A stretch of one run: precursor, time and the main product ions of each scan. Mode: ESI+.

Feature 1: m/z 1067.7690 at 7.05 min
- big peaks, > 30 %: 553.369
- mid-size peaks, 5–30 %: 204.159 290.917 389.914 408.189 459.321 537.396 544.358 551.121 551.397 554.376 555.255 555.366 556.339

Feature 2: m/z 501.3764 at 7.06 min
- big peaks, > 30 %: 501.379
- mid-size peaks, 5–30 %: 111.040 158.965 199.101 226.952 229.095 262.901 305.163 315.123 382.269 413.187 419.046 456.311 479.820

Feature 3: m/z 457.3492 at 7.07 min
- big peaks, > 30 %: 457.351
- mid-size peaks, 5–30 %: 160.926 168.928 239.853 261.139 303.069 316.095 321.911 353.140 389.800 455.262
- small peaks, ≤ 5 %: 121.013 187.115 260.069

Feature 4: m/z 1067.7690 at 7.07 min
- big peaks, > 30 %: 553.369 554.365 555.368
- mid-size peaks, 5–30 %: 313.178 427.756 451.448 534.808 537.388 539.300 543.895 555.245 555.259 555.277 556.369

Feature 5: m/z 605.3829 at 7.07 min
- big peaks, > 30 %: 537.392 538.395
- mid-size peaks, 5–30 %: 260.724 265.174 268.853 281.694 282.292 377.215 460.022 524.433 539.413 577.344 603.391 603.427

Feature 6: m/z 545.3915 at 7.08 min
- big peaks, > 30 %: 117.844 158.955 164.930 236.964 261.052 279.826 333.127 481.264 545.397
- mid-size peaks, 5–30 %: 123.120 182.942 212.974 331.110 516.284

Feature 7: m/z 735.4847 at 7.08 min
- big peaks, > 30 %: 735.481
- mid-size peaks, 5–30 %: 157.106 250.860 269.869 315.148 340.090 482.474 537.412 561.341 657.501 689.476 714.501 731.551 733.738

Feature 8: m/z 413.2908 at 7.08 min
- big peaks, > 30 %: 176.950 290.917 320.805 336.262 382.152 410.465

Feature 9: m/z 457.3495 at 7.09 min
- big peaks, > 30 %: 457.348
- mid-size peaks, 5–30 %: 149.132 191.855 224.912 253.905 281.173 285.148 312.208 316.169 371.240 373.160 409.264 413.280 417.690

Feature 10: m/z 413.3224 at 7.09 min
- big peaks, > 30 %: 413.327
- mid-size peaks, 5–30 %: 123.040 213.047 221.090 304.269 318.804 321.357 336.663 356.243 366.161 371.165 379.441 408.166

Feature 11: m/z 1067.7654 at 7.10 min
- big peaks, > 30 %: 553.369 554.376
- mid-size peaks, 5–30 %: 184.892 343.228 428.196 537.400 538.392 539.392 552.421 553.263 554.266 555.269 555.371 664.188

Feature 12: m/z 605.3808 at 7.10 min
- big peaks, > 30 %: 537.395 538.392 539.411
- mid-size peaks, 5–30 %: 226.287 229.086 232.096 282.289 312.320 372.249 442.716 466.494 537.120 603.310 603.421

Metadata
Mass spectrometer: maXis
Study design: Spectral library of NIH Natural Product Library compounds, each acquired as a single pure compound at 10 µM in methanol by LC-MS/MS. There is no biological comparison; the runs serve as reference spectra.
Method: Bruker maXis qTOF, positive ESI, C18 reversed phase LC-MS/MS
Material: natural product library compound MLS002695239
Run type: standard
Dataset: NIH Natural Products Library
